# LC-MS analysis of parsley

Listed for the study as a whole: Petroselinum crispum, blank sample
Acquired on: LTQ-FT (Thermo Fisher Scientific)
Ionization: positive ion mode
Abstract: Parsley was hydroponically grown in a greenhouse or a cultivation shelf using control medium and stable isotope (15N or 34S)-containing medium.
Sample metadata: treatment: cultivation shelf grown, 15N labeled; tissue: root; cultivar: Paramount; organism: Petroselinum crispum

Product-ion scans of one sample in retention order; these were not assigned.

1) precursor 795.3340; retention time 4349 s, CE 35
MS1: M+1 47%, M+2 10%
peaks <- data.frame(peak_mz = c(777.6031, 409.3082, 776.7051, 663.0070, 767.9604, 537.4565, 625.6176, 759.4728, 564.4427, 521.2076),
  y = c(999, 628, 574, 380, 320, 256, 215, 214, 193, 176))

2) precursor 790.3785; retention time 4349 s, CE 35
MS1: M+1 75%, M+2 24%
peaks <- data.frame(peak_mz = c(774.5972, 773.7153, 592.6004, 768.4016, 293.1861, 437.3750, 566.7805, 672.6274, 549.0239, 730.7352),
  y = c(999, 951, 553, 405, 393, 281, 254, 249, 245, 227))

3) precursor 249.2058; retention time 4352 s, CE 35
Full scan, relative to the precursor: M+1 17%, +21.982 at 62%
peaks <- data.frame(peak_mz = c(173.1244, 115.0783, 116.9510, 231.2191, 174.9682, 100.9123, 221.1455, 234.1198, 97.0970, 189.0714),
  y = c(999, 254, 124, 80, 47, 44, 20, 17, 15, 14))

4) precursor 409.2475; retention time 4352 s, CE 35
peaks <- data.frame(peak_mz = c(373.3015, 391.1936, 261.2844, 289.1608, 327.3518, 345.1539, 355.3195, 279.2330, 363.3254, 197.1197),
  y = c(999, 875, 83, 72, 63, 44, 34, 31, 29, 20))

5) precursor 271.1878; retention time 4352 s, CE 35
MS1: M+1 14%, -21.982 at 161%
peaks <- data.frame(peak_mz = c(253.2195, 225.2010, 235.2186, 229.1808, 243.0602, 211.0949, 152.9558, 203.0481, 193.1132, 230.1775),
  y = c(999, 178, 109, 107, 98, 88, 85, 77, 60, 52))

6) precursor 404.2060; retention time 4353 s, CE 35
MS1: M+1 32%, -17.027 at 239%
peaks <- data.frame(peak_mz = c(387.2618, 388.1508, 377.2834, 275.1610, 369.2525, 213.1315, 341.2172, 227.1363, 257.2458, 217.0379),
  y = c(999, 397, 140, 110, 96, 69, 60, 48, 36, 24))

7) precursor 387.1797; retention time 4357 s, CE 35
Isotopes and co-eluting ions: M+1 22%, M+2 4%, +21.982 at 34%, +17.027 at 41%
peaks <- data.frame(peak_mz = c(281.1073, 263.0401, 127.0084, 265.2271, 118.9456, 369.3315, 233.0295, 144.9964, 137.0552, 245.0900),
  y = c(999, 660, 451, 368, 361, 249, 211, 136, 132, 130))

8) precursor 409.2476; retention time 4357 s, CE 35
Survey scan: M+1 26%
peaks <- data.frame(peak_mz = c(373.3621, 391.2224, 261.1926, 327.3544, 345.1891, 279.3242, 363.2531, 289.2321, 355.4276, 197.0184),
  y = c(999, 912, 96, 72, 50, 38, 35, 32, 29, 28))

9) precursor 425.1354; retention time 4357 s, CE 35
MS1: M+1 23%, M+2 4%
peaks <- data.frame(peak_mz = c(379.4184, 407.4128, 227.1494, 406.4889, 149.0740, 131.0992, 277.2432, 378.4449, 361.3488, 388.7170),
  y = c(999, 726, 360, 332, 188, 153, 104, 103, 80, 62))

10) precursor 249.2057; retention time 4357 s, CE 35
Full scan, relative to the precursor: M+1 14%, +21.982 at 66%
peaks <- data.frame(peak_mz = c(172.9602, 114.9399, 117.0513, 231.1715, 174.9991, 100.9373, 234.1792, 132.9072, 189.1037, 221.1845),
  y = c(999, 324, 83, 59, 58, 50, 19, 15, 15, 13))

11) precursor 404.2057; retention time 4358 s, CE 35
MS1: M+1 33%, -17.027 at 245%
peaks <- data.frame(peak_mz = c(387.1418, 386.3761, 385.3038, 341.3148, 395.2474, 369.2520, 375.3170, 197.0546, 273.2604, 340.3653),
  y = c(999, 159, 71, 61, 33, 25, 23, 21, 21, 16))

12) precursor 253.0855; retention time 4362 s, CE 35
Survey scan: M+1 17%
peaks <- data.frame(peak_mz = c(151.0586, 238.0780, 235.0601, 225.2082, 197.1736, 129.0031, 239.2022, 167.0577, 152.0640, 217.1784),
  y = c(999, 169, 117, 101, 78, 74, 46, 37, 30, 23))

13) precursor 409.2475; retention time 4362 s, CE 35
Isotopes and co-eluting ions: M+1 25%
peaks <- data.frame(peak_mz = c(373.2826, 391.2108, 261.2688, 327.2726, 345.3389, 363.3489, 279.2691, 355.3266, 197.0513, 233.2491),
  y = c(999, 813, 88, 71, 41, 38, 32, 25, 25, 20))

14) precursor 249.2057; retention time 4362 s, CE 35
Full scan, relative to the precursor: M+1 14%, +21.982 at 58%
peaks <- data.frame(peak_mz = c(173.0342, 114.9225, 117.0224, 231.0244, 174.9458, 100.9031, 193.1200, 221.0097, 133.0869, 135.0631),
  y = c(999, 379, 95, 83, 74, 45, 22, 16, 14, 12))

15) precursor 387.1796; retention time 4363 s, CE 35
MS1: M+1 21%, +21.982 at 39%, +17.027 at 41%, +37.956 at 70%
peaks <- data.frame(peak_mz = c(281.1603, 263.0929, 127.0285, 369.3620, 119.0067, 265.1968, 368.4138, 233.0303, 145.0018, 245.1957),
  y = c(999, 543, 497, 420, 318, 265, 235, 216, 175, 164))

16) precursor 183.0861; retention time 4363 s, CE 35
peaks <- data.frame(peak_mz = c(165.0338, 146.9650, 129.0495, 141.8589, 69.0068, 110.9977, 98.9342, 155.0575, 87.0236, 123.0770),
  y = c(999, 634, 118, 84, 36, 32, 29, 22, 13, 10))

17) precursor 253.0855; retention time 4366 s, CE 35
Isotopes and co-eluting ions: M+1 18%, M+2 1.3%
peaks <- data.frame(peak_mz = c(151.0372, 238.2063, 128.9637, 225.2047, 238.9657, 152.1024, 235.1242, 211.0946, 102.8642, 167.1061),
  y = c(999, 158, 150, 142, 59, 50, 44, 37, 33, 32))

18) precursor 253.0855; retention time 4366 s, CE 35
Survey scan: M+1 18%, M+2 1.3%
peaks <- data.frame(peak_mz = c(150.9911, 152.0103, 238.0638, 225.1767, 129.0414, 103.0128, 239.1851, 167.1019),
  y = c(999, 254, 197, 162, 112, 54, 33, 33))

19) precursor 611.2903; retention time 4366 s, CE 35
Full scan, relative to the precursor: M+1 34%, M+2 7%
peaks <- data.frame(peak_mz = c(405.3271, 404.4843, 180.9620, 423.3421, 535.4333, 319.2268, 243.1774, 189.1734),
  y = c(999, 128, 23, 23, 22, 13, 12, 11))

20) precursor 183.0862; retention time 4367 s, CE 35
peaks <- data.frame(peak_mz = c(164.9944, 147.0348, 128.9836, 141.9833, 155.0144, 68.9699, 111.0173, 99.0276, 137.0542, 123.0081),
  y = c(999, 610, 104, 80, 34, 30, 28, 24, 20, 18))

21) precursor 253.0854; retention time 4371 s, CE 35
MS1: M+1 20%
peaks <- data.frame(peak_mz = c(151.0020, 151.9785, 238.0709, 129.0408, 225.1561, 197.2136, 239.2088),
  y = c(999, 167, 137, 106, 80, 45, 33))

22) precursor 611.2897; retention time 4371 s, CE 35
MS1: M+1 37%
peaks <- data.frame(peak_mz = c(405.2463, 423.2599, 535.3770, 319.1913, 181.1123, 593.1587, 243.2279),
  y = c(999, 21, 15, 15, 12, 11, 11))

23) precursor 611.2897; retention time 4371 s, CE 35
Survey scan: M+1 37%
peaks <- data.frame(peak_mz = c(405.2974, 406.3671, 423.2079, 180.9722, 535.3254, 369.2468, 189.1225),
  y = c(999, 233, 34, 19, 18, 16, 10))

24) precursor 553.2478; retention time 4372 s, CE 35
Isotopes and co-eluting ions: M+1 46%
peaks <- data.frame(peak_mz = c(405.3139, 477.2925, 423.2537, 404.4205, 535.3805, 181.0331),
  y = c(999, 98, 78, 56, 29, 24))

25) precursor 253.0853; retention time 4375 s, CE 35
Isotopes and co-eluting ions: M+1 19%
peaks <- data.frame(peak_mz = c(150.9964, 238.1949, 225.1045, 151.9805, 129.0645, 197.1291, 179.1572, 239.1325, 185.1945),
  y = c(999, 184, 135, 132, 115, 100, 62, 34, 33))

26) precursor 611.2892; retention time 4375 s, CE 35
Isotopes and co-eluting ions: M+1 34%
peaks <- data.frame(peak_mz = c(405.3087, 404.4925, 423.3251, 535.4434, 181.0355, 243.2474, 593.5081, 189.1456, 319.2293, 369.0930),
  y = c(999, 127, 30, 20, 19, 18, 14, 12, 12, 11))

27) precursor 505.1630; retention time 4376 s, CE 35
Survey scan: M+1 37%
peaks <- data.frame(peak_mz = c(253.1486, 487.4682, 486.6515, 424.9567, 357.0410, 375.3064, 329.3994, 443.2590, 337.2385, 461.2657),
  y = c(999, 539, 332, 219, 197, 186, 183, 178, 156, 127))

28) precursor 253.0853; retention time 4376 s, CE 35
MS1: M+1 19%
peaks <- data.frame(peak_mz = c(151.9543, 151.0035, 239.1462, 226.0679, 153.0770, 237.0740, 198.1512, 130.0272, 180.1793, 128.9799),
  y = c(999, 823, 231, 189, 171, 95, 94, 79, 62, 62))

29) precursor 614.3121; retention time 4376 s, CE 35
peaks <- data.frame(peak_mz = c(407.3638, 406.3444, 405.3348, 408.3326, 595.4707, 596.4254, 425.3348, 537.3289, 335.4022, 409.4196),
  y = c(999, 316, 181, 160, 56, 38, 23, 23, 19, 19))

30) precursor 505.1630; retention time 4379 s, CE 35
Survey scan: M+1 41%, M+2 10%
peaks <- data.frame(peak_mz = c(253.2230, 357.3752, 487.3882, 315.3013, 477.8228, 473.1502, 488.2765, 477.1617, 447.5093, 486.5066),
  y = c(999, 166, 160, 124, 72, 71, 58, 54, 53, 53))

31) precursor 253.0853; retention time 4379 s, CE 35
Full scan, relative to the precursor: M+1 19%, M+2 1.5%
peaks <- data.frame(peak_mz = c(151.0072, 152.0122, 238.9340, 152.9953, 226.1698, 129.9994, 240.0672, 128.9790, 227.1487, 168.0476),
  y = c(999, 949, 398, 214, 169, 140, 86, 81, 70, 53))

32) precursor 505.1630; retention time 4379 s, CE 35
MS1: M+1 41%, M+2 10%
peaks <- data.frame(peak_mz = c(253.1851, 254.1626, 487.4501, 432.4274, 329.3251, 445.2683, 488.4087, 203.0689, 376.3956, 463.1772),
  y = c(999, 676, 660, 180, 168, 160, 159, 142, 138, 137))

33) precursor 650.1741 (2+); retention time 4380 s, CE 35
peaks <- data.frame(peak_mz = c(524.1512, 398.1794, 397.3683, 407.2354, 352.1484, 631.2990, 632.4195, 604.1119, 501.4394, 621.9930),
  y = c(999, 192, 30, 29, 27, 22, 22, 12, 11, 11))

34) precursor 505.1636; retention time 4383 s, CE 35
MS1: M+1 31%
peaks <- data.frame(peak_mz = c(253.1472, 487.2147, 473.5495, 375.2808, 486.5349, 459.0115, 313.0987, 357.2322, 384.2391, 329.3327),
  y = c(999, 148, 79, 69, 59, 55, 47, 43, 42, 41))

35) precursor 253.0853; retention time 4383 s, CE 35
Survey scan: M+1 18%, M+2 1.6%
peaks <- data.frame(peak_mz = c(152.0231, 151.0321, 239.0523, 226.1180, 153.1176, 130.0556, 198.2125, 129.0709, 240.1233, 180.1824),
  y = c(999, 935, 217, 194, 186, 113, 102, 84, 80, 55))

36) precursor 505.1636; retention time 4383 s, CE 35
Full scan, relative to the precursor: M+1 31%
peaks <- data.frame(peak_mz = c(254.1791, 253.2509, 488.4175, 487.2839, 380.2548, 325.0131, 496.7693, 473.3999, 326.2992, 463.3061),
  y = c(999, 873, 713, 535, 241, 229, 201, 170, 158, 158))

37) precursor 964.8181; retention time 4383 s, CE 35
peaks <- data.frame(peak_mz = c(712.3253, 946.5956, 834.4078, 697.5219, 941.7392, 815.8312, 710.8999, 694.4755, 734.3636, 303.1310),
  y = c(999, 664, 360, 297, 254, 240, 225, 220, 209, 203))

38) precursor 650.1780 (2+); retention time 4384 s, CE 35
peaks <- data.frame(peak_mz = c(524.1476, 398.1514, 397.2591, 352.1354, 604.0615, 407.0842),
  y = c(999, 161, 27, 23, 12, 10))

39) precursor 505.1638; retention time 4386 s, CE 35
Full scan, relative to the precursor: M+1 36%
peaks <- data.frame(peak_mz = c(254.0512, 253.1720, 487.2546, 441.1970, 357.4109, 473.4525, 488.4082, 263.1665, 379.9756, 283.3483),
  y = c(999, 959, 619, 316, 298, 289, 239, 185, 180, 165))

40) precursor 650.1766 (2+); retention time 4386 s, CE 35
peaks <- data.frame(peak_mz = c(524.2078, 398.0978, 271.1594, 604.0488, 352.0063),
  y = c(999, 88, 13, 12, 11))

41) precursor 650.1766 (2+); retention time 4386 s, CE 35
peaks <- data.frame(peak_mz = c(524.1956, 398.1099, 352.1215, 604.0978, 397.0788, 631.3935),
  y = c(999, 152, 26, 16, 14, 11))

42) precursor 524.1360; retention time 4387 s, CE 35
peaks <- data.frame(peak_mz = c(398.3165, 406.8358, 410.2841),
  y = c(999, 18, 11))

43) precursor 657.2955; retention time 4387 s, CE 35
peaks <- data.frame(peak_mz = c(405.2080, 639.5029, 638.4769, 606.5355, 530.6902, 621.5211, 577.1795, 343.7153, 611.2200, 545.3411),
  y = c(999, 682, 611, 171, 154, 148, 143, 139, 105, 105))

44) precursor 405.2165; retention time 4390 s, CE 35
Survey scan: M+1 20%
peaks <- data.frame(peak_mz = c(387.2734, 213.0949, 377.3608, 275.2444, 369.2788, 359.2446, 235.2148, 167.0804, 341.2850, 257.2525),
  y = c(999, 325, 277, 254, 239, 167, 93, 52, 52, 33))

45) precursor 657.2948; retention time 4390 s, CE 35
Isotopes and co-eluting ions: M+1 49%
peaks <- data.frame(peak_mz = c(405.0500, 638.5821, 639.4263, 577.2421, 436.2794, 648.3233, 640.6259, 529.3220, 530.6338, 599.6390),
  y = c(999, 858, 621, 277, 202, 126, 121, 109, 96, 92))

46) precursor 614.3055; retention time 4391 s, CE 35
peaks <- data.frame(peak_mz = c(407.3613, 595.5002, 408.4319, 596.3395, 406.3277, 568.3532, 576.5843, 405.4626, 525.3132, 488.4265),
  y = c(999, 452, 280, 269, 233, 179, 153, 118, 102, 98))

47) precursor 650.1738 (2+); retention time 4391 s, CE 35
peaks <- data.frame(peak_mz = c(524.2848, 398.0463, 604.0955, 519.1719),
  y = c(999, 81, 13, 12))

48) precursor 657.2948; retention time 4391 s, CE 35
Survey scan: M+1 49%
peaks <- data.frame(peak_mz = c(640.4482, 639.6263, 411.3547, 405.3475, 406.2075, 612.2851, 621.6613, 641.5118, 626.7808, 600.8384),
  y = c(999, 810, 455, 277, 262, 258, 257, 253, 233, 186))

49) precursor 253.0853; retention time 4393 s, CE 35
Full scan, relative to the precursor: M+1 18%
peaks <- data.frame(peak_mz = c(151.0326, 238.1620, 225.1020, 152.0048, 197.0453, 128.9888, 185.1122, 122.9769, 168.9715, 102.9769),
  y = c(999, 146, 106, 86, 73, 65, 35, 34, 34, 28))

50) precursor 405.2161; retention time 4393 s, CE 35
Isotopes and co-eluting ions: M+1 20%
peaks <- data.frame(peak_mz = c(387.2755, 213.0895, 369.2634, 377.3670, 275.2270, 359.2828, 235.2205, 343.3829, 341.2639, 167.0946),
  y = c(999, 338, 264, 226, 220, 167, 104, 56, 44, 44))

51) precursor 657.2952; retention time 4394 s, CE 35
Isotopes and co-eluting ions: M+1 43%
peaks <- data.frame(peak_mz = c(638.5428, 405.1835, 639.5217, 527.3831, 624.8511, 595.1208, 620.1790, 613.5654, 437.5336, 523.1935),
  y = c(999, 669, 526, 245, 159, 129, 126, 122, 118, 111))

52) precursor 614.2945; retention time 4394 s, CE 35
peaks <- data.frame(peak_mz = c(407.4240, 595.4056, 596.2692, 406.2471, 253.2958, 405.2262, 425.2263, 597.2383, 590.9061, 577.8163),
  y = c(999, 797, 296, 229, 144, 143, 131, 130, 124, 117))

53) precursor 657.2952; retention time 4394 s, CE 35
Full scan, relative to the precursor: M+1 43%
peaks <- data.frame(peak_mz = c(639.5008, 411.4600, 640.4170, 405.2939, 532.1777, 533.2089, 397.3763, 406.1450, 528.4112, 427.3500),
  y = c(999, 638, 581, 433, 262, 256, 244, 241, 219, 217))

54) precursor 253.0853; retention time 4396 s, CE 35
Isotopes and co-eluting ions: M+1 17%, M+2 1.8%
peaks <- data.frame(peak_mz = c(150.9979, 238.2229, 129.0397, 197.1032, 225.1566, 152.1073, 181.0217, 239.2291, 103.0196, 184.8949),
  y = c(999, 162, 150, 92, 73, 42, 39, 36, 32, 29))

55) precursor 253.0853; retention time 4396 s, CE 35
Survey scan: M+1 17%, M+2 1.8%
peaks <- data.frame(peak_mz = c(150.9757, 152.0928, 238.1340, 129.0093, 225.1241, 239.1088, 197.1219, 251.1926, 129.8554),
  y = c(999, 157, 150, 89, 87, 71, 64, 55, 30))

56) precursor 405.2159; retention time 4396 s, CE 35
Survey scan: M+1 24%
peaks <- data.frame(peak_mz = c(387.2915, 213.0251, 377.3369, 275.3121, 369.2888, 359.3409, 235.1713, 341.1976, 167.0645, 343.3239),
  y = c(999, 340, 251, 244, 221, 155, 100, 49, 49, 43))

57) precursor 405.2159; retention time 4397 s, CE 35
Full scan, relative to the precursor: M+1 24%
peaks <- data.frame(peak_mz = c(387.3058, 213.0208, 388.3467, 275.2205, 369.2829, 377.2896, 359.2754, 235.1242, 378.4049, 370.2941),
  y = c(999, 418, 294, 260, 245, 231, 165, 123, 72, 71))

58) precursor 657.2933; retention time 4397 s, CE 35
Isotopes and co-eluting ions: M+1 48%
peaks <- data.frame(peak_mz = c(639.5748, 611.7818, 629.9908, 640.5735, 581.3791, 620.7886, 405.2231, 495.6793, 269.2437, 593.4261),
  y = c(999, 263, 251, 187, 178, 173, 167, 161, 143, 139))

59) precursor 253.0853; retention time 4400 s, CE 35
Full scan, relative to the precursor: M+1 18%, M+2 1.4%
peaks <- data.frame(peak_mz = c(150.9986, 238.1965, 225.1741, 129.0468, 179.0556, 152.1066, 169.2133, 239.1990, 102.9790, 154.9342),
  y = c(999, 108, 107, 97, 57, 35, 30, 28, 23, 20))

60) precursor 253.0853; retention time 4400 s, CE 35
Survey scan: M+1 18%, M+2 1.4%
peaks <- data.frame(peak_mz = c(150.9959, 238.1930, 129.0712, 152.0038, 225.1100, 197.0931, 179.1352, 226.1914, 239.0958),
  y = c(999, 161, 122, 104, 77, 51, 48, 38, 35))

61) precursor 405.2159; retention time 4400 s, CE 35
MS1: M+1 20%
peaks <- data.frame(peak_mz = c(387.3185, 213.0825, 275.2578, 377.3741, 369.2942, 388.3157, 359.3236, 235.1717, 370.3350, 343.3643),
  y = c(999, 393, 281, 241, 239, 228, 145, 121, 60, 57))

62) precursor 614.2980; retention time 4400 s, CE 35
peaks <- data.frame(peak_mz = c(407.3783, 595.4508, 596.5330, 488.1081, 406.3262, 405.0602, 567.8830, 597.4743, 415.3617, 539.8787),
  y = c(999, 974, 749, 547, 524, 421, 273, 248, 243, 229))

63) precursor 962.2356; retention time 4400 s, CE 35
peaks <- data.frame(peak_mz = c(841.2117, 797.3724, 798.3590, 943.5411, 842.5356, 954.6199, 823.2637, 911.2199, 813.3104, 831.0994),
  y = c(999, 789, 484, 432, 426, 292, 221, 220, 202, 198))

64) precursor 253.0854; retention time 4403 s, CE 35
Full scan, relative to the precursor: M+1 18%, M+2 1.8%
peaks <- data.frame(peak_mz = c(150.9688, 238.0637, 152.0397, 129.0373, 225.1205, 197.2151, 167.0117, 239.1141, 185.0741),
  y = c(999, 179, 149, 108, 82, 58, 42, 37, 28))

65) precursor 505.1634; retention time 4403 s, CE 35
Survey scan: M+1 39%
peaks <- data.frame(peak_mz = c(253.1661, 487.2404, 459.2563, 472.8868, 445.3438, 496.4897, 450.8106, 379.3137, 299.3717, 236.9948),
  y = c(999, 861, 395, 303, 270, 263, 177, 176, 156, 140))

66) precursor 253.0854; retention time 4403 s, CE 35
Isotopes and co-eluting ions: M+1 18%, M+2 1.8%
peaks <- data.frame(peak_mz = c(152.0079, 150.9664, 239.0969, 226.1483, 153.0290, 130.0242, 198.1748, 128.9991, 237.2106, 240.1564),
  y = c(999, 775, 289, 195, 166, 133, 107, 91, 75, 73))

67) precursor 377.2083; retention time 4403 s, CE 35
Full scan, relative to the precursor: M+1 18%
peaks <- data.frame(peak_mz = c(146.9066, 128.9386, 359.2832, 118.9753, 358.3429, 127.9077, 247.2215),
  y = c(999, 207, 115, 32, 16, 12, 10))

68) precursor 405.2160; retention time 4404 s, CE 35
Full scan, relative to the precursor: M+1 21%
peaks <- data.frame(peak_mz = c(387.2845, 213.0756, 275.2076, 369.3199, 377.3674, 388.2679, 359.3001, 235.1129, 370.3267, 167.0563),
  y = c(999, 415, 277, 262, 258, 258, 159, 121, 61, 60))

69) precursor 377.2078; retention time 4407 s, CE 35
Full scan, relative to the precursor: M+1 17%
peaks <- data.frame(peak_mz = c(146.9085, 128.9116, 359.3107, 118.9519, 247.2546),
  y = c(999, 212, 86, 32, 20))

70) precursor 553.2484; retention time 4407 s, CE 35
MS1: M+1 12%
peaks <- data.frame(peak_mz = c(405.2585, 477.3187, 423.2646, 535.2598, 180.9944, 329.2262, 422.3246, 311.2209, 406.1486, 276.9578),
  y = c(999, 79, 66, 29, 16, 16, 14, 14, 11, 11))

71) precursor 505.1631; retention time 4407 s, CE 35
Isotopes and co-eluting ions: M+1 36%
peaks <- data.frame(peak_mz = c(495.6556, 487.4311, 486.7226, 445.4587, 459.2396, 477.3611, 476.3676, 253.2250, 460.2081, 430.6651),
  y = c(999, 823, 735, 351, 350, 347, 285, 271, 254, 252))

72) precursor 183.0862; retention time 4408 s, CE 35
peaks <- data.frame(peak_mz = c(164.9730, 147.0730, 155.0386, 129.0284, 142.0029, 139.1123, 137.0125, 141.1474, 68.9596, 123.1599),
  y = c(999, 490, 183, 89, 81, 67, 55, 53, 33, 28))

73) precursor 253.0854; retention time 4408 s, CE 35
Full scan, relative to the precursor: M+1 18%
peaks <- data.frame(peak_mz = c(152.0190, 150.9240, 239.0663, 152.9756, 130.0839, 237.1718, 198.1428, 226.2345, 227.1455, 240.0914),
  y = c(999, 692, 342, 204, 196, 181, 109, 108, 91, 84))

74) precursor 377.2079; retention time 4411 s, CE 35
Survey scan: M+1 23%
peaks <- data.frame(peak_mz = c(146.9522, 129.0045, 359.3177, 146.0760, 119.0555, 358.3918),
  y = c(999, 223, 80, 64, 37, 22))

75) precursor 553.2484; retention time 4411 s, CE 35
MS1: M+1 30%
peaks <- data.frame(peak_mz = c(405.3020, 477.3757, 423.3087, 535.4809, 181.0184, 329.2988, 319.2932, 311.1668),
  y = c(999, 98, 69, 26, 24, 20, 15, 14))

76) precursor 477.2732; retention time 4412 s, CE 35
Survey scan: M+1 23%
peaks <- data.frame(peak_mz = c(335.3072, 459.2466, 235.0661, 433.2755),
  y = c(999, 61, 16, 11))

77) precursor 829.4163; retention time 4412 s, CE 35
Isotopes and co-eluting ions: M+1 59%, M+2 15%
peaks <- data.frame(peak_mz = c(811.5502, 793.6493, 501.4969, 613.6807, 810.6194, 649.5488, 569.5709, 483.5919, 631.5507, 749.5873),
  y = c(999, 565, 341, 326, 162, 159, 137, 133, 130, 119))

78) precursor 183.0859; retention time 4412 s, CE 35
peaks <- data.frame(peak_mz = c(165.0890, 146.9648, 141.9013, 128.9649, 154.9858, 111.0440, 98.9466, 68.9588, 139.0039, 136.9992),
  y = c(999, 553, 114, 72, 59, 32, 31, 30, 21, 18))

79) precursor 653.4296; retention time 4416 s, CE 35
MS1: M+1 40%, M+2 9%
peaks <- data.frame(peak_mz = c(635.5244, 603.5104, 634.8457, 427.3056, 621.3779, 602.6995, 620.6182, 441.4240),
  y = c(999, 348, 254, 103, 55, 35, 12, 11))

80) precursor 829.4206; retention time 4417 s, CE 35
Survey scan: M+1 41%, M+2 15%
peaks <- data.frame(peak_mz = c(811.6666, 793.5504, 613.4005, 501.4813, 810.7464, 631.5578, 649.6514, 749.6052, 483.5309, 567.5882),
  y = c(999, 648, 422, 379, 259, 155, 135, 135, 122, 122))

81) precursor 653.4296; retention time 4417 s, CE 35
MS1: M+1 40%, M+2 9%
peaks <- data.frame(peak_mz = c(635.4522, 636.4269, 603.4661, 604.5963, 427.3054, 621.3918, 428.4158, 622.3831),
  y = c(999, 294, 228, 83, 66, 55, 18, 13))

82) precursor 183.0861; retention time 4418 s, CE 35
peaks <- data.frame(peak_mz = c(165.0118, 146.9761, 129.0196, 141.8777, 68.9094, 98.9995, 111.0497, 155.1385, 87.0316, 123.0525),
  y = c(999, 632, 118, 92, 35, 33, 30, 17, 14, 12))

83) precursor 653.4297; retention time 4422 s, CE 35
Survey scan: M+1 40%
peaks <- data.frame(peak_mz = c(635.4952, 603.6326, 634.7513, 427.3444, 603.0000, 621.3047),
  y = c(999, 221, 139, 93, 70, 52))

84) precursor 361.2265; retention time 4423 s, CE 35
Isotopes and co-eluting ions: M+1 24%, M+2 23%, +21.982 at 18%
peaks <- data.frame(peak_mz = c(343.2448, 301.1536, 273.1635, 325.3442, 207.0028, 195.1298, 283.3035, 277.1948, 259.2461, 191.1062),
  y = c(999, 579, 200, 111, 99, 46, 43, 39, 36, 33))

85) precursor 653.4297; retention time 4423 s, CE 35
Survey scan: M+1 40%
peaks <- data.frame(peak_mz = c(635.4417, 636.4412, 603.5098, 604.5741, 427.2903, 621.3602, 428.3488, 622.3653),
  y = c(999, 366, 255, 92, 75, 51, 17, 11))

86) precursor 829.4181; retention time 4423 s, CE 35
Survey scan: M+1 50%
peaks <- data.frame(peak_mz = c(811.6322, 793.6613, 613.6061, 501.4890, 810.8431, 649.4766, 631.5871, 749.6606, 569.5248, 717.3618),
  y = c(999, 512, 374, 352, 325, 195, 167, 161, 129, 107))

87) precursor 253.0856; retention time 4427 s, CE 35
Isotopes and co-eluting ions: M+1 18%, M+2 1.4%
peaks <- data.frame(peak_mz = c(150.9796, 238.1176, 129.1009, 225.2000, 197.1224, 151.9244, 185.1284, 235.1707, 103.0583, 239.1005),
  y = c(999, 133, 99, 80, 42, 39, 32, 32, 29, 28))

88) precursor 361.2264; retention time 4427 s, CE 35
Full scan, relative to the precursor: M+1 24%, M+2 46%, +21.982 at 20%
peaks <- data.frame(peak_mz = c(343.2435, 301.2191, 273.2079, 325.2191, 207.0253, 195.2065, 283.1569, 277.1997, 315.3003, 191.1736),
  y = c(999, 537, 173, 128, 94, 48, 44, 37, 36, 33))

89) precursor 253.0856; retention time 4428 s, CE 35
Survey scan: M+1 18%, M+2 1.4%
peaks <- data.frame(peak_mz = c(151.0002, 238.0581, 129.0619, 225.1691, 152.0633, 197.0831, 239.0892, 185.0450, 167.1258),
  y = c(999, 134, 124, 111, 101, 52, 41, 35, 30))

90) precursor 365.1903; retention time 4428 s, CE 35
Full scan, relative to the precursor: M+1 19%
peaks <- data.frame(peak_mz = c(122.9630, 243.1650, 275.1863, 132.9677, 347.2862, 134.1199, 346.4192, 277.2134, 321.3958, 337.3818),
  y = c(999, 372, 250, 204, 139, 70, 59, 31, 30, 20))

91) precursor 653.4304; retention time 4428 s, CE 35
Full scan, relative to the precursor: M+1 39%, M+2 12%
peaks <- data.frame(peak_mz = c(635.3746, 603.4647, 427.3195, 621.3651, 602.7166, 620.7155, 441.5099, 521.2092),
  y = c(999, 246, 61, 43, 33, 17, 16, 12))

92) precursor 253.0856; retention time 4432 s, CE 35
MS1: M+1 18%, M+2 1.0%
peaks <- data.frame(peak_mz = c(150.9994, 238.1494, 129.0535, 225.1334, 152.0824, 197.1558, 167.0237, 235.1185, 179.1463, 185.0958),
  y = c(999, 153, 126, 100, 68, 53, 50, 40, 36, 34))

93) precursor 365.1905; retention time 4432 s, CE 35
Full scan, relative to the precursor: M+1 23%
peaks <- data.frame(peak_mz = c(122.9333, 243.2322, 275.1541, 347.3882, 133.0037, 346.3950, 277.2071, 121.9578, 321.3401, 176.8927),
  y = c(999, 351, 249, 71, 36, 24, 18, 16, 15, 15))

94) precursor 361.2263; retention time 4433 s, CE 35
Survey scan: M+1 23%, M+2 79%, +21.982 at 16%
peaks <- data.frame(peak_mz = c(343.2648, 301.2422, 273.1923, 325.3491, 207.1255, 277.2536, 195.1216, 283.3320, 149.1271, 231.2324),
  y = c(999, 557, 146, 100, 87, 45, 40, 37, 31, 25))

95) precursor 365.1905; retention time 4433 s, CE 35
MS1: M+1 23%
peaks <- data.frame(peak_mz = c(122.9462, 243.1208, 275.1869, 244.2787, 347.2611, 124.0031, 276.1817, 348.3174, 337.3191, 277.2357),
  y = c(999, 298, 170, 87, 65, 49, 45, 24, 20, 18))

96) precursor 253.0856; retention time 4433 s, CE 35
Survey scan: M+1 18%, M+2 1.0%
peaks <- data.frame(peak_mz = c(151.0685, 238.0525, 152.0301, 225.2053, 129.0347, 197.2221, 167.1848, 211.1238, 235.1524),
  y = c(999, 195, 133, 74, 67, 63, 35, 30, 28))

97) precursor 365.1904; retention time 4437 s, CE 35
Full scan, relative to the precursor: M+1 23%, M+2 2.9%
peaks <- data.frame(peak_mz = c(122.9088, 243.1077, 275.1635, 347.3175, 337.3672, 321.3005, 319.2493, 177.0689, 346.7082, 277.2201),
  y = c(999, 341, 203, 72, 17, 16, 14, 14, 12, 12))

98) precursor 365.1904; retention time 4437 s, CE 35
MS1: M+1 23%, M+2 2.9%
peaks <- data.frame(peak_mz = c(122.9420, 243.1318, 275.1276, 347.2103, 244.2523, 276.2456, 124.0330, 277.2039, 321.2186, 319.1920),
  y = c(999, 299, 181, 89, 60, 47, 39, 19, 16, 14))

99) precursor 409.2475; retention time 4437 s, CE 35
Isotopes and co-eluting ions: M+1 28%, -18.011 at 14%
peaks <- data.frame(peak_mz = c(391.3071, 321.2615, 333.3563, 347.2124, 365.2829, 377.3134, 373.3081, 289.2718, 349.2639, 329.1963),
  y = c(999, 809, 221, 161, 136, 108, 47, 41, 30, 21))

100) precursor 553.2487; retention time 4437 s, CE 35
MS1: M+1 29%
peaks <- data.frame(peak_mz = c(405.3533, 423.2574, 404.4916, 477.3039, 535.4609, 311.1497, 180.8943, 406.3790, 319.1904, 534.5018),
  y = c(999, 85, 83, 71, 40, 18, 17, 13, 12, 12))

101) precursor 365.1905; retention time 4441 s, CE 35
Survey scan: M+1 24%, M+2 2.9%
peaks <- data.frame(peak_mz = c(122.9200, 243.1293, 275.1365, 347.1163, 244.2151, 276.1642, 123.9722, 277.2076, 321.2340, 337.2625),
  y = c(999, 284, 189, 94, 52, 40, 35, 18, 12, 10))

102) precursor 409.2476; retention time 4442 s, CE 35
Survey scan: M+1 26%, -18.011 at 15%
peaks <- data.frame(peak_mz = c(391.2459, 321.2472, 333.2808, 347.2597, 365.2592, 377.3752, 373.3971, 289.2730, 349.3857, 359.2807),
  y = c(999, 726, 188, 148, 133, 103, 42, 37, 25, 18))

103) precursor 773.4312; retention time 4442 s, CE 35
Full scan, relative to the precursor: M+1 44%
peaks <- data.frame(peak_mz = c(755.5448, 625.4670, 593.7195, 637.1736, 737.3638, 573.4738, 629.6802, 752.4453, 365.0956, 685.0403),
  y = c(999, 352, 344, 223, 219, 208, 186, 178, 174, 171))

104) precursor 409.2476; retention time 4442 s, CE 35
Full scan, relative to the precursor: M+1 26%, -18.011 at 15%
peaks <- data.frame(peak_mz = c(321.2449, 391.2820, 392.3154, 322.2497, 347.3166, 365.4049, 373.3248, 377.2571, 348.2994, 334.3934),
  y = c(999, 952, 642, 592, 381, 214, 157, 146, 135, 125))

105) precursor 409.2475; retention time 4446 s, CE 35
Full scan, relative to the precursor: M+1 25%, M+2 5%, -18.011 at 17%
peaks <- data.frame(peak_mz = c(391.2293, 321.2393, 333.3309, 347.3493, 365.2574, 377.2642, 289.2376, 373.4143, 349.3619, 332.7083),
  y = c(999, 754, 193, 149, 130, 118, 40, 29, 27, 27))

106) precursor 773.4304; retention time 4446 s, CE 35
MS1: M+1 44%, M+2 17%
peaks <- data.frame(peak_mz = c(755.5037, 756.6017, 728.9919, 737.6100, 709.4696, 697.7172, 625.6807, 531.1742, 641.3793, 437.1744),
  y = c(999, 856, 562, 374, 315, 233, 232, 205, 182, 175))

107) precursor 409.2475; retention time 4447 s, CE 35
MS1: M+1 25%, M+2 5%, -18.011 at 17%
peaks <- data.frame(peak_mz = c(321.2766, 391.2820, 322.3298, 392.3239, 347.3040, 377.3035, 365.2605, 333.2870, 373.3269, 348.3249),
  y = c(999, 988, 531, 518, 411, 248, 232, 154, 152, 140))

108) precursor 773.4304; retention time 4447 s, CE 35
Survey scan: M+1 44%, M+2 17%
peaks <- data.frame(peak_mz = c(755.7866, 653.5175, 756.7928, 742.6760, 600.3215, 727.8457, 745.8709, 465.7891, 729.6568, 659.0105),
  y = c(999, 842, 690, 509, 480, 437, 409, 345, 340, 324))

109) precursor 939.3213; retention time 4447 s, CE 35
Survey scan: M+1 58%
peaks <- data.frame(peak_mz = c(921.2905, 864.5078, 847.6202, 906.6385, 920.4041, 915.7775, 924.6863, 762.1985, 572.0081, 800.0942),
  y = c(999, 626, 433, 364, 302, 246, 218, 212, 207, 204))

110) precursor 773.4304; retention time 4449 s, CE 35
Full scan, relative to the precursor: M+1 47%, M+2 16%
peaks <- data.frame(peak_mz = c(755.6570, 437.3003, 387.3416, 710.4577, 520.7379, 756.5623, 384.3135, 605.5421, 697.7695, 619.3757),
  y = c(999, 587, 480, 455, 434, 369, 340, 303, 299, 277))

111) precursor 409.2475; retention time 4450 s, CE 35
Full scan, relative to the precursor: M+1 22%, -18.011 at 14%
peaks <- data.frame(peak_mz = c(321.2505, 391.2819, 322.2834, 392.3498, 347.3058, 377.3219, 365.2964, 348.2964, 373.2354, 333.3393),
  y = c(999, 885, 504, 443, 329, 213, 179, 130, 118, 107))

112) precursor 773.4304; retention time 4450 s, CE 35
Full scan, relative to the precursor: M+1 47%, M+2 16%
peaks <- data.frame(peak_mz = c(756.4237, 757.4178, 755.8009, 281.9521, 722.2861, 491.8460, 409.2673, 676.8395, 683.1058, 444.1661),
  y = c(999, 940, 855, 764, 593, 570, 544, 456, 449, 426))

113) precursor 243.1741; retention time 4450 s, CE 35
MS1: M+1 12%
peaks <- data.frame(peak_mz = c(131.1219, 145.0587, 159.0569, 117.1085, 90.9592, 173.1511, 129.1088, 105.0678, 155.1341, 140.9880),
  y = c(999, 814, 593, 471, 424, 380, 338, 313, 308, 303))

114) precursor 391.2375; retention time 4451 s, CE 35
peaks <- data.frame(peak_mz = c(359.2524, 341.2273, 373.2745, 303.2616, 149.0011, 355.3742, 331.3945, 321.3509, 279.1739, 313.3337),
  y = c(999, 938, 494, 150, 122, 116, 114, 106, 103, 85))

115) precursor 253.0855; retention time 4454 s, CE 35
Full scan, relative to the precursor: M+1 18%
peaks <- data.frame(peak_mz = c(151.0591, 238.1402, 128.9339, 225.2358, 235.2019, 197.1160, 152.1689, 239.1880, 167.1512, 185.2246),
  y = c(999, 143, 118, 101, 94, 54, 49, 43, 40, 34))

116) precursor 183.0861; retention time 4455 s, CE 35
peaks <- data.frame(peak_mz = c(164.9885, 146.9827, 129.0309, 141.8472, 68.9766, 98.9916, 110.9303, 155.1108, 123.1297),
  y = c(999, 638, 120, 72, 47, 32, 31, 17, 14))

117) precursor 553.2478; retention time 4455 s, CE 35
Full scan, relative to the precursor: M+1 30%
peaks <- data.frame(peak_mz = c(405.3807, 423.2569, 477.2966, 535.3990, 243.0608, 181.0561, 275.2603, 311.2111, 422.1259, 319.0966),
  y = c(999, 99, 81, 37, 19, 18, 15, 14, 13, 11))

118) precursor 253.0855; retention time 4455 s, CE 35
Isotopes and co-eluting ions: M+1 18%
peaks <- data.frame(peak_mz = c(151.0004, 238.1246, 152.0646, 225.0973, 197.0915, 129.0512, 235.1375, 239.1597, 102.9578, 236.0736),
  y = c(999, 161, 121, 96, 66, 60, 53, 43, 37, 34))
